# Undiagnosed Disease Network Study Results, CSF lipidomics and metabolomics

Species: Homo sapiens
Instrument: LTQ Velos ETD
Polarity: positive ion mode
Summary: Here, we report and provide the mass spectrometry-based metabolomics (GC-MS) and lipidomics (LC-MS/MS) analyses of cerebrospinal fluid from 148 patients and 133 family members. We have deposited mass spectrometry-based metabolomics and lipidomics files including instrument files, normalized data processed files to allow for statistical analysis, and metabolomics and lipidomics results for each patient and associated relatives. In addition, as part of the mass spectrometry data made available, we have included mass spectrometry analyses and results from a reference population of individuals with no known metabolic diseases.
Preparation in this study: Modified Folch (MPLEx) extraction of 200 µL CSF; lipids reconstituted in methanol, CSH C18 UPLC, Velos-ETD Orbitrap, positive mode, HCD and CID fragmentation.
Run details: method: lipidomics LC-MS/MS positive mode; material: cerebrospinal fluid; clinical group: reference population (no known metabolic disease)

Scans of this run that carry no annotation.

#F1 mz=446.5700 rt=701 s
104.1209 91
105.1189 48
128.1117 111
147.1248 999

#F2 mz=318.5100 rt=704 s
97.0962 266
124.1438 794
126.1545 323
128.1304 244
137.1801 290
157.0928 436
203.0555 549
206.2005 294
243.0746 323
258.2161 370
283.1975 370
297.3708 473
300.2953 471
301.1510 999

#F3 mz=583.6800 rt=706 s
219.2540 230
267.0004 171
499.1099 153
509.2188 160
521.3069 231
523.1837 822
524.5897 353
525.5179 987
526.4021 148
540.3252 175
542.0780 162
547.1871 148
565.2753 999
566.3624 846

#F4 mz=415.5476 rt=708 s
115.0579 999

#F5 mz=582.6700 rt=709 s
365.1439 124
497.1268 207
498.1780 140
519.3497 101
521.9975 336
523.2144 342
524.5842 615
525.4062 98
526.1688 151
539.1196 189
546.5145 169
547.3155 244
564.2622 679
565.3601 999

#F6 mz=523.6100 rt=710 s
133.0846 53
162.1112 46
163.1174 457
164.1237 572
191.1125 48
192.0965 46
192.1187 53
204.0998 110
205.1059 782
206.1120 999
207.1183 201
223.1389 234
224.1451 549
505.6059 55

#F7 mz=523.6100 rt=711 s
163.1547 82
164.1058 95
204.1306 60
205.1154 352
206.1267 456
207.1280 95
223.1516 447
224.1357 999
490.6774 725
503.6096 61
504.6635 380

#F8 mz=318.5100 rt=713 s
99.0129 218
113.0833 170
150.1805 174
155.1865 271
157.1538 767
169.1856 412
170.1393 310
236.2654 233
258.0690 264
268.3223 250
275.1172 225
283.3034 200
291.1557 212
301.1342 999

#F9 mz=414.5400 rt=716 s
114.0748 44
115.0665 999

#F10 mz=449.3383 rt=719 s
141.1227 175
142.0939 114
290.2622 148
291.2000 113
308.1111 164
361.3201 134
365.0829 101
389.2242 252
391.2533 286
393.0976 127
403.3734 148
413.3755 164
431.2624 999
432.2565 276

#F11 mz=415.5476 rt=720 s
115.0638 999
116.0340 102
172.0843 66

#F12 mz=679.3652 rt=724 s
421.1507 62
530.3799 59
549.2657 110
551.3746 79
594.2184 81
603.3752 54
619.3181 272
621.2448 143
635.5296 52
651.4403 66
660.7381 91
661.4404 569
662.4663 999
679.3718 786

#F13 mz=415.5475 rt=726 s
115.0315 999
172.0957 70

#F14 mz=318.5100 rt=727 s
97.1097 125
99.1317 278
113.0823 124
125.1161 161
137.1830 123
157.1056 317
169.0776 274
203.8735 184
241.1777 259
255.2499 439
278.1159 188
282.2448 170
283.3150 178
301.1686 999

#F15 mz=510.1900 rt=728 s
223.0523 66
224.0558 59
237.0802 999
238.0808 310
239.0767 737
313.0972 40
454.1288 62
510.1876 79

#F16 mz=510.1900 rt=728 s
237.0617 127
238.0764 54
239.0723 124
461.1166 999

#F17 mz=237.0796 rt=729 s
104.1165 345
105.1294 47
109.1223 72
138.1445 53
149.0723 69
159.1067 48
160.1110 68
177.1850 125
179.1808 162
181.1719 67
191.1662 103
195.1664 54
219.1313 999
220.2174 51

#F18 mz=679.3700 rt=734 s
341.2997 44
491.3944 57
536.4239 47
549.2657 44
591.3014 55
594.1945 46
619.3181 179
620.4539 70
621.4426 122
635.0751 99
647.4707 42
660.7527 106
661.4125 431
662.3800 999

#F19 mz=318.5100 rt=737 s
95.0693 999
99.0632 241
109.1198 101
113.1104 89
121.1441 95
124.1677 99
127.1653 267
156.9482 151
169.1564 123
259.2079 95
273.2824 154
282.9831 90
300.2579 191
301.1331 586

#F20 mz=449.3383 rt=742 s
97.8645 613
149.0240 999
169.0252 732
176.1580 634
177.9268 670
244.8405 591
253.2863 674
307.3076 697
330.2727 674
336.2342 691
341.1758 694

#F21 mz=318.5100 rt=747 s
95.1282 999
122.0413 129
127.1617 306
157.1965 207
169.1495 90
191.1737 103
203.1442 98
206.2247 122
236.9663 139
255.2782 247
258.2440 101
272.2878 121
282.2122 97
301.1114 593

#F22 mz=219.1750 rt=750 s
56.9457 251
121.0009 40
123.1436 96
137.1026 46
159.1397 393
163.1412 999
173.2144 48
177.1051 367
177.9545 151
191.0790 184
201.1192 723

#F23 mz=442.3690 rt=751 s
313.1643 229
357.1068 648
358.1787 146
369.2503 236
381.1712 136
382.2123 486
383.1794 358
384.2007 143
385.1068 232
399.2184 168
407.2531 157
424.3032 999
425.3264 895
433.7867 113

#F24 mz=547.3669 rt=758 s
397.2906 56
417.2459 95
433.1929 58
463.0042 57
473.2269 73
487.1114 137
488.1447 55
489.1670 152
503.0515 56
511.1171 120
528.5580 117
529.3833 621
530.3434 999
538.4125 64

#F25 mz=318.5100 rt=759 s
94.0896 154
101.1320 136
109.1269 134
111.1303 850
143.0421 334
157.1422 275
169.0828 297
189.0890 119
207.2538 245
258.2447 182
259.1164 178
261.0950 176
300.2846 312
301.2487 999

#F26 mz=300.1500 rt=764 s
99.0784 49
211.2086 73
212.1330 47
237.2066 53
240.2262 93
241.0518 102
242.1275 96
242.9688 82
258.2206 87
264.2296 129
265.2184 111
272.2910 46
282.1255 486
283.1824 999

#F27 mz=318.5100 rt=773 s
99.1377 300
125.1417 138
137.1839 117
143.1459 107
157.1263 324
169.1535 105
239.1998 155
243.1765 70
258.1790 152
258.9720 150
260.0216 141
274.1003 115
300.2670 241
301.2224 999

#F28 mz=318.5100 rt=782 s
99.1278 117
111.1504 316
125.0938 89
155.1598 118
157.1283 376
165.1758 97
203.2179 102
230.1415 83
243.1288 126
255.2393 110
272.2247 106
276.1017 86
300.2628 171
301.1672 999

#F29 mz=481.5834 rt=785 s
120.1008 42
121.0831 261
181.1088 999
449.5403 886

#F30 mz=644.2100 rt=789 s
355.2558 126
357.0813 104
371.1696 247
373.1208 397
447.2019 158
459.3421 279
559.0670 160
584.2820 123
595.1104 955
600.3929 107
608.7294 103
609.3454 232
626.5070 312
627.5923 999

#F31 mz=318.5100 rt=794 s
97.1355 106
99.1103 213
125.1679 72
157.0854 314
169.1254 212
191.2334 206
203.0609 76
258.0740 73
259.1075 248
260.0895 112
263.2240 79
283.1240 138
300.2521 206
301.2112 999

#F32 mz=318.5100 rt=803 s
95.1208 285
99.0791 226
109.1379 65
125.1090 109
157.1672 272
169.0643 74
171.0368 58
232.9702 82
258.1313 88
258.9829 61
263.1555 335
283.2182 61
300.1569 208
301.0862 999

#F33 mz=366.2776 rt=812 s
88.9894 66
121.0567 999
211.1953 303
229.1886 168
348.2473 47

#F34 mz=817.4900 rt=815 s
282.9970 999
535.4824 297
557.4820 283
575.4720 51

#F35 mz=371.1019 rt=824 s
133.0856 50
149.0450 40
266.9996 568
281.0514 87
285.0105 999
299.0621 57
339.0388 45
355.0706 800

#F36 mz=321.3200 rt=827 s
81.0898 56
83.0850 42
97.0835 74
109.0779 51
111.0800 61
123.1645 44
125.0530 41
135.1103 53
137.0988 51
149.1214 45
303.2988 999

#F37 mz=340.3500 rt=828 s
269.2205 26
284.2697 26
303.2981 34
304.3214 233
305.3380 266
322.3444 454
323.3221 567
340.3506 999

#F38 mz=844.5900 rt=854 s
451.3729 253
534.4413 293
614.3113 408
626.3524 871
627.1346 231
644.3362 385
743.0257 369
759.3579 282
760.2180 228
770.6233 505
786.2402 362
788.5333 999
815.0707 426
826.6675 497

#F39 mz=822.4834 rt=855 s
386.1159 30
518.2996 25
604.3292 291
766.4705 100
822.4894 999

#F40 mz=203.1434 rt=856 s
95.1106 78
116.0745 58
121.0492 340
133.0421 169
134.9493 71
143.0943 999
145.0838 191
159.0224 166
160.0947 116
162.0824 76
163.0997 76
175.1863 577
185.1091 719

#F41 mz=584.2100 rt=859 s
237.0669 160
238.0628 63
239.0770 109
373.1059 47
534.3328 100
535.1707 999

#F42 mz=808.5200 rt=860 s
152.0073 54
219.1752 29
220.1785 18
241.1571 27
242.1607 21
370.1753 103
371.1784 108
372.1812 36
588.3442 25
589.3464 92
590.3490 81
808.5169 999

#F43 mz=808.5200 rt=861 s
241.1411 58
242.1808 64
370.1929 430
371.1926 396
372.1761 128
588.4053 329
589.4011 999
590.3801 753

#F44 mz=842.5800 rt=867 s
285.2875 377
411.2137 578
530.1736 714
556.2446 370
579.6218 645
589.4281 551
616.7708 373
636.1041 379
722.4638 596
755.5308 427
757.4000 856
760.9747 423
804.1218 483
824.4180 999

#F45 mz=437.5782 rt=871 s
101.0603 999
122.1277 117
126.1389 187
174.2055 54
267.1336 76
337.0632 62
348.3360 88
349.2539 70
377.3040 283
379.1872 160
391.3110 96
392.3316 109
393.2166 96
419.2670 909

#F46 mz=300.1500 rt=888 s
168.1550 9
180.0660 9
211.0651 9
240.2489 22
241.0997 18
255.2921 13
256.2359 11
258.1762 9
259.0257 26
264.2703 9
282.1841 89
283.1395 187
300.1487 999

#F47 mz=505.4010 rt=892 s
287.0960 42
320.2176 61
393.2469 40
431.0823 56
444.6724 46
445.3521 136
446.2415 108
447.2751 208
469.3080 120
470.4274 46
487.4074 333
488.3594 255
497.0129 999

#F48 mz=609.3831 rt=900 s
363.2462 209
419.2571 589
475.3777 672
479.3245 132
523.9333 200
546.3578 120
549.1168 684
551.2572 455
553.4144 217
563.2947 112
565.0751 116
573.3162 115
591.4438 999
592.4736 215

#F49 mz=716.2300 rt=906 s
149.0447 72
221.0854 48
223.0646 114
237.0799 484
266.9987 71
281.0518 190
285.0098 83
299.0617 121
341.0186 373
355.0706 999
359.0293 240
371.1019 140
429.0894 310

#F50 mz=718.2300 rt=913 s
371.0577 100
373.1320 105
429.0782 152
430.0611 76
431.0710 315
445.1012 82
446.3182 120
447.1736 163
633.1068 152
653.1213 120
657.9072 125
669.0658 999
683.1365 328
700.5446 246

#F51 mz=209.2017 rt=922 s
100.0855 64
139.0704 245
149.0426 510
151.0864 99
152.1462 159
153.1551 142
163.0155 127
167.0554 400
182.1648 277
191.0690 999
192.1247 73

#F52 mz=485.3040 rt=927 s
353.2806 244
355.2506 268
359.2221 367
365.2213 218
367.2012 197
397.3411 278
400.9982 202
425.1576 722
427.3586 340
441.3712 173
449.2480 221
467.3723 999
468.3613 393
476.0309 241

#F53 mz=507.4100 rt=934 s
173.9522 277
225.0082 158
240.9369 225
243.0171 195
253.0381 146
311.1962 131
343.0154 217
357.1487 342
371.1644 254
387.1416 138
424.9864 192
488.9494 999
489.9540 150
507.4147 146

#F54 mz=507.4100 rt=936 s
253.0114 145
357.0959 144
394.8770 211
419.3473 153
422.0330 153
445.3641 152
447.1256 746
448.3846 469
449.3805 326
462.4268 204
471.1237 145
489.3143 999
490.1552 237
499.1458 143

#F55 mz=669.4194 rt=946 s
425.1752 241
441.2996 178
469.2926 213
537.2383 203
539.4173 172
584.0953 296
609.4483 720
611.3696 999
613.3058 235
625.5522 368
633.2704 169
650.4622 202
651.5026 833
652.4590 286

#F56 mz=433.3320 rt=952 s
98.9842 484
149.0238 999
210.9498 72

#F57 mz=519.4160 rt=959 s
387.2905 207
431.2394 171
434.2338 183
435.1237 190
459.1800 641
460.2330 155
461.1188 504
463.2321 185
473.0854 178
475.0461 164
483.1877 178
501.3926 999
502.4865 858
513.3757 163

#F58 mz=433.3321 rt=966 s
85.0949 421
127.0771 681
141.1079 719
149.0006 275
275.1536 999
289.0681 953
293.1337 267
307.1164 200
320.8661 78
372.9679 74
391.3875 92
401.4919 78
415.1807 158
416.3103 163

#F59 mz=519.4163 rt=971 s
431.0235 179
435.0818 204
459.1574 642
460.1542 178
461.1883 448
474.7908 140
477.2260 164
484.1965 145
489.4966 138
500.7910 375
501.4460 999
502.2986 326
510.5483 239
513.4789 247

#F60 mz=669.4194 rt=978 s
325.3030 60
571.5369 76
587.3627 47
595.2006 57
609.4703 127
611.3899 999
639.5779 53
651.2675 92
